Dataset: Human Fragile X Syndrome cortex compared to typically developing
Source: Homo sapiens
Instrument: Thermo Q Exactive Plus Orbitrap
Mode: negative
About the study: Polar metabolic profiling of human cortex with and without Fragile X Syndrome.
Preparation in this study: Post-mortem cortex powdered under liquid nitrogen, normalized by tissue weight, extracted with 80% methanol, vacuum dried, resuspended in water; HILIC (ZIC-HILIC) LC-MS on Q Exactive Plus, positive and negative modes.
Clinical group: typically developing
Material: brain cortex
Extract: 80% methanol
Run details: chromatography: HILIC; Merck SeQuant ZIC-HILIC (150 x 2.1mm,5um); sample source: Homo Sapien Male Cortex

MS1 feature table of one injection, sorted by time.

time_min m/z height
10.67 338.067 3.8e4
10.67 299.003 3.7e4
10.67 378.969 3.7e4
10.69 165.040 1.2e5
10.69 133.991 4.2e4
10.69 302.987 3.5e4
10.69 309.009 3.3e4
10.69 400.963 3.2e4
10.70 492.955 5.5e4
10.70 294.881 3.0e4
10.72 318.989 1.2e5
10.72 259.037 4.6e4
10.72 89.020 4.4e4
10.72 148.043 4.1e4
10.72 220.147 4.0e4
10.74 187.024 1.6e5
10.74 213.143 3.1e4
10.77 166.974 2.5e5
10.77 613.142 9.9e4
10.77 244.952 9.7e4
10.77 110.999 4.0e4
10.77 305.571 6.0e4
10.79 143.034 8.7e4
10.79 633.129 8.7e4
10.79 313.004 3.9e4
10.79 156.935 3.7e4
10.79 199.097 3.1e4
10.82 318.094 9.8e4
10.82 322.930 8.0e4
10.82 80.964 6.1e4
10.82 218.012 6.1e4
10.82 348.105 5.4e4
10.82 148.963 3.7e4
10.84 305.069 2.2e5
10.84 375.116 4.9e4
10.84 238.019 4.1e4
10.84 120.011 3.6e4
10.84 203.056 3.6e4
10.84 667.065 3.4e4
10.84 614.145 2.9e4
10.84 246.062 1.6e5
10.84 237.027 5.6e4
10.86 96.959 3.1e5
10.86 111.008 1.3e5
10.86 118.950 5.5e4
10.86 121.050 4.8e4
10.86 157.050 4.1e4
10.86 194.939 3.3e4
10.86 174.954 3.1e4
10.89 123.044 1.6e5
10.89 113.034 1.5e5
10.89 262.076 1.5e5
10.89 228.051 1.1e5
10.89 208.934 4.1e4
10.89 170.976 2.8e4
10.89 588.076 1.1e5
10.94 111.008 2.1e5
10.94 230.050 7.6e4
10.94 139.006 3.1e4
10.94 194.905 3.0e4
10.94 275.018 1.2e5
10.96 113.034 1.7e5
10.96 259.013 1.5e5
10.96 232.925 6.1e4
10.96 202.072 4.0e4
10.96 132.983 3.2e4
10.97 302.065 7.8e4
10.99 83.024 1.1e5
10.99 107.035 1.1e5
10.99 132.056 7.2e4
10.99 80.964 5.6e4
10.99 92.024 4.3e4
10.99 82.040 4.1e4
10.99 140.071 3.1e4
10.99 114.018 2.9e4
10.99 150.066 2.9e4
10.99 94.029 2.8e4
10.99 355.088 4.2e4
11.01 219.051 5.0e4
11.01 210.972 4.8e4
11.01 185.056 3.8e4
11.01 110.975 2.9e4
11.04 288.950 8.9e4
11.04 443.021 6.2e4
11.06 189.040 3.2e4
11.06 463.986 3.2e4
11.06 200.986 3.1e4
11.06 158.933 3.1e4
11.06 109.076 2.9e4
11.08 87.007 1.5e5
11.08 351.057 3.6e4
11.08 464.000 2.8e4
11.11 80.964 6.8e4
11.11 264.952 4.1e4
11.11 191.010 3.9e4
11.13 121.028 2.8e5
11.13 158.934 4.2e4
11.13 204.998 3.1e4
11.16 85.028 1.4e5
11.16 107.035 1.1e5
11.16 130.040 4.1e4
11.16 218.905 3.3e4
11.18 118.941 1.8e5
11.18 293.997 6.1e4
11.18 232.883 3.6e4
11.21 173.008 3.1e5
11.21 129.018 2.6e5
11.21 114.055 2.3e5
11.21 252.915 1.8e5
11.21 194.927 1.8e5
11.21 348.903 9.3e4
11.21 216.919 6.7e4
11.21 371.975 6.4e4
11.21 97.958 4.1e4
11.21 98.963 3.9e4
11.21 372.971 2.2e5
11.23 216.909 2.6e5
11.23 98.955 2.5e5
11.23 625.187 2.2e5
11.23 294.994 2.2e5
11.23 87.007 1.5e5
11.23 79.956 1.1e5
11.23 136.939 8.1e4
11.23 194.936 5.6e4
11.23 158.934 5.2e4
11.23 330.892 4.6e4
11.23 188.056 4.3e4
11.23 450.949 4.2e4
11.23 238.888 3.6e4
11.23 426.880 3.1e4
11.25 270.925 6.5e4
11.25 176.932 5.6e4
11.25 254.904 2.9e4
11.28 115.075 2.4e5
11.28 134.915 3.2e4
11.30 202.942 4.7e4
11.33 336.878 2.8e4
11.35 312.892 4.8e4
11.35 421.076 3.3e4
11.38 604.071 2.8e5
11.38 113.060 2.9e4
11.38 301.532 2.8e4
11.40 83.024 6.0e4
11.40 120.056 4.8e4
11.40 91.029 4.6e4
11.40 116.927 3.2e4
11.40 150.066 3.2e4
11.40 432.126 1.1e5
11.42 89.026 4.4e4
11.45 74.992 1.9e5
11.45 175.024 6.1e4
11.47 90.970 1.3e5
11.47 120.011 2.8e4
11.50 89.026 4.9e4
11.52 121.028 2.9e5
11.52 216.135 1.9e5
11.55 132.056 8.2e4
11.55 134.035 3.4e4
11.55 133.051 3.3e4
11.55 199.097 3.1e4
11.55 220.900 2.9e4
11.55 176.935 2.9e4
11.59 285.155 5.6e4
11.59 148.051 5.2e4
11.59 122.035 3.4e4
11.59 149.046 2.9e4
11.62 305.048 4.5e4
11.62 307.081 3.0e4
11.64 422.088 1.1e5
11.64 251.042 3.8e4
11.67 132.085 4.2e4
11.67 89.026 3.4e4
11.69 360.971 3.4e4
11.70 338.989 1.7e5
11.74 121.028 2.6e5
11.74 114.055 2.2e5
11.76 404.131 1.3e5
11.81 74.992 1.8e5
11.81 210.931 3.9e4
11.81 187.119 2.8e4
11.84 90.970 1.3e5
11.84 390.116 5.6e4
11.84 302.052 5.2e4
11.84 140.071 3.4e4
11.86 159.113 1.4e5
11.86 304.061 2.8e4
11.89 129.018 1.7e5
11.89 134.959 5.2e4
11.91 143.107 2.3e5
11.91 286.912 4.4e4
11.91 89.020 3.8e4
11.91 238.898 2.9e4
11.93 74.023 1.2e5
11.93 176.941 9.7e4
11.93 180.957 9.5e4
11.93 148.961 3.9e4
11.96 107.035 2.9e5
11.96 114.055 2.2e5
11.96 109.040 1.9e5
11.96 129.091 1.8e5
11.96 132.056 1.6e5
11.96 145.051 1.3e5
11.96 83.024 1.2e5
11.96 82.028 1.0e5
11.96 91.029 9.8e4
11.96 136.051 9.2e4
11.96 148.051 8.4e4
11.96 122.035 8.1e4
11.96 121.051 8.1e4
11.96 118.040 7.7e4
11.96 244.167 7.7e4
11.96 157.051 7.6e4
11.96 163.061 7.4e4
11.96 131.035 7.4e4
11.96 92.024 7.2e4
11.96 120.056 7.1e4
11.96 133.051 6.7e4
11.96 134.035 5.9e4
11.96 132.983 5.8e4
11.96 175.062 5.2e4
11.96 150.066 5.1e4
11.96 147.067 4.8e4
11.96 146.071 4.3e4
11.96 162.066 4.3e4
11.96 126.055 4.3e4
11.96 107.024 4.0e4
11.96 172.062 3.9e4
11.96 196.928 3.6e4
11.96 95.024 3.5e4
11.96 131.070 3.4e4
11.96 190.073 3.1e4
11.96 189.077 3.0e4
11.96 119.024 2.9e4
11.96 187.061 2.9e4
11.98 173.008 9.1e4
12.01 579.028 5.5e4
12.01 194.939 5.1e4
12.03 129.018 2.8e5
12.03 85.028 1.9e5
12.03 120.995 4.1e4
12.03 224.916 4.0e4
12.04 521.984 5.4e4
12.06 543.953 2.8e4
12.08 158.943 5.6e4
12.08 172.976 3.6e4
12.10 204.913 4.0e4
12.10 192.919 3.0e4
12.13 208.934 9.5e4
12.13 198.923 5.3e4
12.13 188.939 4.4e4
12.13 216.922 3.3e4
12.13 144.110 2.9e4
12.18 166.053 2.9e5
12.18 121.028 2.6e5
12.18 89.020 5.0e4
12.18 228.932 3.8e4
12.18 320.851 3.5e4
12.18 159.893 3.2e4
12.20 246.930 4.1e4
12.20 139.006 3.5e4
12.23 114.055 2.1e5
12.23 485.200 8.8e4
12.23 122.035 6.0e4
12.23 162.959 5.8e4
12.23 133.051 4.0e4
12.23 175.062 3.9e4
12.23 93.008 3.0e4
12.23 323.146 2.8e4
12.25 140.965 9.9e4
12.25 310.902 3.7e4
12.25 199.097 3.6e4
12.25 314.887 3.1e4
12.25 150.066 3.1e4
12.30 132.867 8.6e4
12.30 411.090 3.6e4
12.32 134.864 3.7e4
12.32 160.892 3.5e4
12.32 314.848 3.5e4
12.37 318.848 8.5e4
12.37 235.953 3.8e4
12.37 317.849 3.3e4
12.40 238.870 2.0e5
12.40 237.871 1.8e5
12.40 123.044 1.6e5
12.40 234.872 1.6e5
12.40 239.871 1.0e5
12.40 316.848 6.3e4
12.40 312.850 4.2e4
12.40 81.044 3.6e4
12.42 240.871 2.5e5
12.42 242.873 1.1e5
12.42 236.870 1.0e5
12.42 162.893 4.9e4
12.45 148.051 5.2e4
12.45 134.035 5.1e4
12.45 122.035 4.5e4
12.45 187.061 3.0e4
12.47 189.003 1.1e5
12.47 315.849 5.1e4
12.47 292.126 3.3e4
12.47 155.107 2.9e4
12.49 156.894 3.5e4
12.49 405.118 3.2e4
12.49 131.070 2.9e4
12.52 350.110 4.1e4
12.52 482.094 4.0e4
12.52 186.161 4.0e4
12.52 270.131 3.1e4
12.54 115.075 2.5e5
12.54 114.055 2.3e5
12.54 404.117 1.9e5
12.54 252.133 1.0e5
12.54 148.043 4.2e4
12.54 117.055 3.3e4
12.54 328.128 3.0e4
12.55 398.239 6.5e4
12.57 238.128 5.2e4
12.57 216.135 3.4e4
12.57 231.148 2.9e4
12.57 444.943 2.8e4
12.59 146.045 1.1e5
12.59 236.105 4.2e4
12.59 445.942 3.1e4
12.59 86.023 3.0e4
12.59 447.942 4.6e4
12.59 336.899 3.3e4
12.59 441.944 3.2e4
12.61 146.101 2.9e5
12.61 173.008 4.8e4
12.61 118.040 4.6e4
12.61 483.987 3.4e4
12.62 322.067 1.5e5
12.62 502.014 3.8e4
12.62 328.048 3.0e4
12.64 107.035 2.1e5
12.64 111.008 1.1e5
12.64 159.527 1.1e5
12.64 196.061 9.3e4
12.64 172.061 7.6e4
12.64 358.019 6.4e4
12.64 148.051 6.1e4
12.64 461.990 5.9e4
12.64 440.009 5.0e4
12.64 219.066 3.8e4
12.64 150.066 3.6e4
12.64 128.526 3.5e4
12.64 110.035 3.5e4
12.64 124.050 3.4e4
12.64 199.133 3.1e4
12.64 205.035 2.9e4
12.64 284.041 1.5e5
12.64 364.027 9.0e4
12.64 663.117 6.2e4
12.64 462.005 5.9e4
12.66 216.051 1.8e5
12.66 424.036 5.6e4
12.66 488.138 5.5e4
12.66 510.119 4.8e4
12.66 380.001 3.4e4
12.66 386.008 2.8e4
12.67 440.022 6.3e4
12.67 685.095 3.1e4
12.69 203.088 1.1e5
12.69 185.077 5.1e4
12.69 371.176 2.9e4
12.69 331.184 5.8e4
12.69 287.039 3.2e4
12.71 209.009 8.8e4
12.71 146.094 3.9e4
12.71 213.143 3.7e4
12.71 364.014 3.3e4
12.74 143.107 2.3e5
12.74 186.078 2.9e4
12.74 122.024 2.8e4
12.74 265.057 1.0e5
12.76 129.091 1.7e5
12.76 185.090 8.9e4
12.76 243.081 7.8e4
12.76 105.045 4.5e4
12.76 170.081 2.9e4
12.78 83.024 1.2e5
12.78 122.035 8.5e4
12.78 145.051 8.5e4
12.78 134.035 6.9e4
12.78 121.051 6.7e4
12.78 130.040 6.6e4
12.78 118.040 5.4e4
12.78 133.051 4.8e4
12.78 162.066 4.1e4
12.78 147.067 3.9e4
12.78 265.045 3.9e4
12.78 94.029 3.5e4
12.78 201.113 3.2e4
12.78 86.023 3.1e4
12.78 93.008 2.9e4
12.81 313.186 2.3e5
12.83 162.958 5.5e4
12.83 186.114 3.1e4
12.88 115.075 2.8e5
12.88 145.051 1.0e5
